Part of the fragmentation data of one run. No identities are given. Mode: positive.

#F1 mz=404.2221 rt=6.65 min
254.162 100%; 100.076 64%; 236.144 39%; 60.045 29%; 129.103 29%; 386.212 29%; 70.070 19%; 104.109 19%; 106.055 19%; 130.092 19%; 132.087 19%; 169.061 19%; 217.005 19%; 223.160 19%; 229.128 19%; 251.153 19%; 258.130 19%; 284.114 19%; 346.055 19%; 398.230 19%; 133.026 10%; 136.064 10%

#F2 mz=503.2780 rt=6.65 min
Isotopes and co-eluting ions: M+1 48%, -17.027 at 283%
503.281 100%; 104.113 14%; 116.072 10%; 158.099 10%; 175.125 10%; 242.124 10%; 245.132 10%; 485.269 10%; 54.903 5%; 70.067 5%; 71.077 5%; 100.080 5%; 101.070 5%; 114.061 5%; 118.090 5%; 140.017 5%; 155.037 5%; 173.072 5%; 193.162 5%; 210.077 5%; 229.190 5%; 249.730 5%

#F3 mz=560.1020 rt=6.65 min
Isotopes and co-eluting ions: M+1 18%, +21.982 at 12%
136.066 100%; 348.081 85%; 428.050 45%; 524.089 9%; 97.032 8%; 232.090 8%; 560.100 8%; 503.284 6%; 542.071 5%; 487.172 3%

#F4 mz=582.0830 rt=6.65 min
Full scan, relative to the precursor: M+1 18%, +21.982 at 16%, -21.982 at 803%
370.067 100%; 348.089 59%; 250.103 47%; 136.069 35%; 428.053 35%; 200.933 23%; 235.005 23%; 296.965 23%; 314.972 23%; 332.996 23%; 429.001 23%; 447.019 23%; 450.016 23%; 524.079 23%; 560.330 23%; 114.972 12%; 130.031 12%; 158.042 12%; 165.211 12%; 178.787 12%; 178.949 12%; 180.103 12%

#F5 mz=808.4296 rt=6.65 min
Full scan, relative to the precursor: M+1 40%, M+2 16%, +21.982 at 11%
808.433 100%; 237.101 2%; 370.067 2%; 805.997 2%; 70.065 1%; 87.910 1%; 100.872 1%; 103.959 1%; 177.003 1%; 190.112 1%; 192.224 1%; 213.129 1%; 226.128 1%; 226.233 1%; 236.077 1%; 275.034 1%; 323.031 1%; 332.978 1%; 355.859 1%; 382.855 1%; 416.413 1%; 436.083 1%

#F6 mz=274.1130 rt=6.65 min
199.076 100%; 169.063 65%; 171.081 60%; 125.079 58%; 84.049 45%; 99.058 45%; 102.061 36%; 153.076 36%; 135.058 27%; 136.046 27%; 181.074 27%; 70.030 18%; 83.063 18%; 104.107 18%; 108.044 18%; 145.061 18%; 56.053 9%; 72.052 9%; 74.026 9%; 80.052 9%; 107.001 9%; 109.084 9%

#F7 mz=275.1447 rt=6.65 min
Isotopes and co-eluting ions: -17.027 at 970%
70.065 100%; 175.121 33%; 212.108 27%; 112.091 20%; 115.093 20%; 116.079 20%; 152.075 20%; 198.088 20%; 200.077 20%; 216.095 20%; 60.060 15%; 72.081 15%; 95.062 15%; 100.039 15%; 158.100 15%; 169.063 15%; 197.092 15%; 240.106 15%; 44.049 10%; 71.052 10%; 84.048 10%; 97.080 10%

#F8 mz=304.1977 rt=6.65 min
184.080 100%; 156.071 80%; 211.027 80%; 84.086 60%; 86.098 60%; 112.079 60%; 130.054 60%; 240.047 60%; 286.064 60%; 101.026 40%; 116.075 40%; 125.005 40%; 127.091 40%; 129.011 40%; 130.935 40%; 165.022 40%; 169.067 40%; 175.024 40%; 185.040 40%; 241.032 40%; 275.146 40%; 277.035 40%

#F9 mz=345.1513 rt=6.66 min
310.060 100%; 70.065 79%; 199.023 64%; 127.090 26%; 226.075 26%; 283.049 26%; 152.038 20%; 155.084 20%; 225.034 20%; 328.078 20%; 86.102 13%; 98.987 13%; 166.103 13%; 168.009 13%; 173.059 13%; 203.058 13%; 213.090 13%; 216.054 13%; 230.110 13%; 235.117 13%; 251.075 13%; 264.066 13%

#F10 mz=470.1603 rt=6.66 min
213.131 100%; 70.065 24%; 295.103 22%; 129.107 8%; 323.100 8%; 116.076 6%; 337.202 6%; 345.098 6%; 386.113 6%; 130.052 4%; 226.079 4%; 238.085 4%; 240.143 4%; 256.088 4%; 258.152 4%; 309.202 4%; 341.240 4%; 355.220 4%; 155.083 2%; 158.810 2%; 169.100 2%; 181.138 2%

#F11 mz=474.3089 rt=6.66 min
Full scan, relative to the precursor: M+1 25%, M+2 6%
474.314 100%; 129.105 28%; 189.167 7%; 70.066 6%; 323.183 6%; 230.159 4%; 84.082 3%; 60.083 3%; 341.196 3%; 116.072 2%; 125.075 2%; 130.089 2%; 143.127 2%; 144.069 2%; 171.116 2%; 185.097 2%; 213.141 2%; 263.157 2%; 281.174 2%; 290.184 2%; 293.162 2%; 295.100 2%

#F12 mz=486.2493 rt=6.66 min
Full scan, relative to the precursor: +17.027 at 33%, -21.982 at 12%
486.251 100%; 474.295 27%; 371.182 14%; 389.192 13%; 272.189 10%; 116.070 8%; 237.106 8%; 255.124 8%; 258.121 8%; 374.052 8%; 70.070 5%; 129.110 5%; 175.127 5%; 189.163 5%; 311.142 5%; 339.001 5%; 343.166 5%; 468.291 5%; 147.118 3%; 157.100 3%; 194.107 3%; 195.794 3%

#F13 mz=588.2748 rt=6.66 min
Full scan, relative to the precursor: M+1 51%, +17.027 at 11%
313.154 100%; 486.242 28%; 180.090 17%; 255.122 11%; 312.219 11%; 313.268 11%; 480.270 11%; 509.099 11%; 42.042 6%; 145.110 6%; 155.109 6%; 156.083 6%; 181.104 6%; 188.945 6%; 197.179 6%; 204.060 6%; 219.897 6%; 243.769 6%; 258.116 6%; 272.142 6%; 280.101 6%; 287.218 6%

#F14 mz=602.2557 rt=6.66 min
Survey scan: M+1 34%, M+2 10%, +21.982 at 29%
602.250 100%; 327.136 80%; 408.242 16%; 213.094 12%; 258.118 12%; 456.184 12%; 584.245 12%; 585.245 12%; 313.156 9%; 399.243 9%; 588.312 9%; 171.156 6%; 257.173 6%; 280.103 6%; 344.159 6%; 345.135 6%; 361.029 6%; 407.249 6%; 473.225 6%; 539.594 6%; 600.485 6%; 106.915 3%

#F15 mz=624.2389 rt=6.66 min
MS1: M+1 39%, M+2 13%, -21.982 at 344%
602.264 100%; 327.141 75%; 221.088 50%; 295.122 50%; 342.097 50%; 585.221 50%; 45.911 25%; 107.137 25%; 112.885 25%; 128.910 25%; 152.873 25%; 167.792 25%; 180.836 25%; 213.102 25%; 258.125 25%; 275.297 25%; 302.138 25%; 316.060 25%; 316.673 25%; 367.134 25%; 369.130 25%; 399.198 25%

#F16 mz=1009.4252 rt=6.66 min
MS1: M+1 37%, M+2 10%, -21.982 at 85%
1009.431 100%; 227.097 5%; 624.258 5%; 49.010 2%; 210.919 2%; 269.340 2%; 274.715 2%; 276.834 2%; 312.957 2%; 342.771 2%; 395.232 2%; 400.125 2%; 407.190 2%; 425.666 2%; 451.197 2%; 471.539 2%; 487.963 2%; 539.264 2%; 570.408 2%; 596.559 2%; 607.192 2%; 633.630 2%

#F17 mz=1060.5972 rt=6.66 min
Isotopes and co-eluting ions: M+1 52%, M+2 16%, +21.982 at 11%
1060.604 100%; 1009.431 11%; 1009.243 5%; 1009.891 5%; 453.065 3%; 491.537 3%; 1003.893 3%; 1008.882 3%; 1009.565 3%; 44.027 2%; 73.964 2%; 168.862 2%; 215.144 2%; 222.944 2%; 228.204 2%; 330.094 2%; 346.944 2%; 365.717 2%; 395.330 2%; 396.773 2%; 397.344 2%; 458.802 2%

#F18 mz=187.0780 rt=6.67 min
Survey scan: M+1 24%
70.066 100%; 84.049 100%; 55.058 50%; 71.061 50%; 72.042 50%; 74.062 50%; 83.089 50%; 88.028 50%; 98.984 50%; 104.043 50%; 125.852 50%; 133.821 50%; 144.055 50%; 146.075 50%; 169.995 50%; 117.877 43%; 120.014 43%; 123.069 43%; 124.166 43%; 125.034 43%; 128.014 43%; 128.981 43%

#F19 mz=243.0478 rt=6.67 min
85.079 100%; 122.077 100%; 95.088 67%; 63.964 33%; 70.067 33%; 84.045 33%; 86.094 33%; 96.049 33%; 97.082 33%; 98.980 33%; 100.009 33%; 100.972 33%; 110.071 33%; 112.026 33%; 129.108 33%; 135.089 33%; 142.097 33%; 156.061 33%; 160.885 33%; 164.005 33%; 168.915 33%; 180.105 33%

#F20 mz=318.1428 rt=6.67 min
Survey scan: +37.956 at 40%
70.066 100%; 71.070 24%; 104.111 24%; 147.085 24%; 156.080 24%; 185.099 24%; 77.059 12%; 84.914 12%; 86.060 12%; 99.064 12%; 99.861 12%; 101.029 12%; 110.072 12%; 111.056 12%; 116.073 12%; 120.060 12%; 129.046 12%; 132.081 12%; 133.063 12%; 141.094 12%; 143.077 12%; 148.086 12%

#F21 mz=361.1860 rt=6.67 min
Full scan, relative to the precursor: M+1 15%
84.082 100%; 130.091 98%; 129.105 97%; 147.118 63%; 88.042 51%; 361.189 43%; 100.042 35%; 262.149 34%; 226.124 27%; 245.121 20%; 319.166 10%; 209.096 9%; 244.140 9%; 70.031 7%; 72.046 6%; 101.108 6%; 215.078 6%; 82.070 4%; 112.091 4%; 127.053 4%; 136.071 4%; 157.098 4%

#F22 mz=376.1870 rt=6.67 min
110.038 100%; 84.082 58%; 86.102 58%; 245.079 58%; 361.184 58%; 88.046 44%; 130.092 44%; 229.122 44%; 244.081 44%; 70.067 29%; 111.048 29%; 128.044 29%; 129.102 29%; 147.118 29%; 225.077 29%; 115.111 15%; 116.045 15%; 126.029 15%; 134.042 15%; 136.066 15%; 148.057 15%; 157.067 15%

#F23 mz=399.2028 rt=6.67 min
250.096 100%; 100.082 42%; 136.061 42%; 70.068 33%; 102.058 33%; 116.076 33%; 340.926 33%; 97.033 25%; 155.086 25%; 284.135 25%; 56.048 17%; 110.074 17%; 163.051 17%; 173.098 17%; 199.124 17%; 227.114 17%; 243.081 17%; 302.148 17%; 341.923 17%; 399.207 17%; 41.041 8%; 69.036 8%

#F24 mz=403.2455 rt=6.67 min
403.246 100%; 175.129 60%; 70.066 36%; 201.136 36%; 72.081 24%; 229.117 24%; 245.125 24%; 250.107 24%; 269.137 24%; 274.198 24%; 287.152 24%; 288.222 24%; 43.965 12%; 53.031 12%; 101.078 12%; 104.109 12%; 112.093 12%; 115.090 12%; 116.075 12%; 136.059 12%; 151.087 12%; 156.077 12%

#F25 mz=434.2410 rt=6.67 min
129.108 100%; 70.066 75%; 147.119 50%; 204.133 50%; 213.102 50%; 270.106 50%; 305.199 50%; 312.068 50%; 358.127 50%; 403.243 50%; 65.998 25%; 74.065 25%; 84.081 25%; 110.047 25%; 156.084 25%; 162.001 25%; 179.030 25%; 184.091 25%; 186.124 25%; 187.063 25%; 195.079 25%; 216.094 25%

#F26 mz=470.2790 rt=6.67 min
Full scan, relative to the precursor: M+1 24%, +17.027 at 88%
213.131 100%; 470.273 33%; 129.110 21%; 256.093 21%; 295.112 21%; 386.116 21%; 337.202 16%; 355.220 16%; 70.072 10%; 84.080 10%; 181.140 10%; 208.071 10%; 227.105 10%; 238.087 10%; 244.134 10%; 245.070 10%; 291.075 10%; 323.090 10%; 434.140 10%; 128.071 5%; 156.077 5%; 162.026 5%

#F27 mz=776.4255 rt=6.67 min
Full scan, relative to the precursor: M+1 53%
776.433 100%; 213.137 22%; 249.111 22%; 274.114 22%; 74.987 11%; 86.099 11%; 119.061 11%; 247.118 11%; 258.157 11%; 278.166 11%; 295.120 11%; 337.184 11%; 341.222 11%; 345.099 11%; 470.264 11%; 474.207 11%; 551.255 11%; 585.973 11%; 602.264 11%; 655.803 11%; 725.406 11%; 731.889 11%

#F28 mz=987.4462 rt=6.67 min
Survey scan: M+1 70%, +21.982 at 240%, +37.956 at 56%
987.441 100%; 776.414 13%; 756.942 9%; 65.042 4%; 78.891 4%; 86.093 4%; 198.157 4%; 243.228 4%; 257.839 4%; 390.833 4%; 422.214 4%; 443.280 4%; 453.250 4%; 511.738 4%; 521.856 4%; 539.163 4%; 564.984 4%; 607.366 4%; 617.465 4%; 647.087 4%; 740.090 4%; 756.355 4%

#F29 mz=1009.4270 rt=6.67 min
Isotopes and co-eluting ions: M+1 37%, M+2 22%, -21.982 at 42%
1009.431 100%; 987.450 12%; 431.150 6%; 776.195 6%; 776.437 6%; 795.336 6%; 943.631 6%; 74.037 3%; 83.890 3%; 180.924 3%; 242.277 3%; 248.931 3%; 282.245 3%; 322.903 3%; 399.238 3%; 473.298 3%; 512.017 3%; 517.901 3%; 586.085 3%; 703.044 3%; 703.145 3%; 707.489 3%

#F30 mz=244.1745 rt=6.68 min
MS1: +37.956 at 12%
84.082 100%; 116.075 12%; 70.066 8%; 86.101 4%; 101.013 4%; 125.078 4%; 56.051 2%; 71.053 2%; 83.002 2%; 85.006 2%; 111.008 2%; 123.057 2%; 143.045 2%; 147.063 2%; 151.020 2%; 155.088 2%; 163.150 2%; 185.103 2%; 227.156 2%

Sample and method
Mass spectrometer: ABI Sciex 6600 TripleTOF
Run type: pooled QC
Sample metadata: sample source: MCF-7 cell; material: Breast cancer cells; chromatography: Reversed phase; ACQUITY UPLC BEH Amide (100 x 2.1mm,1.7um)
Title: Untargeted metabolomic profile in control and YEATS4 knockdown MCF-7 cells
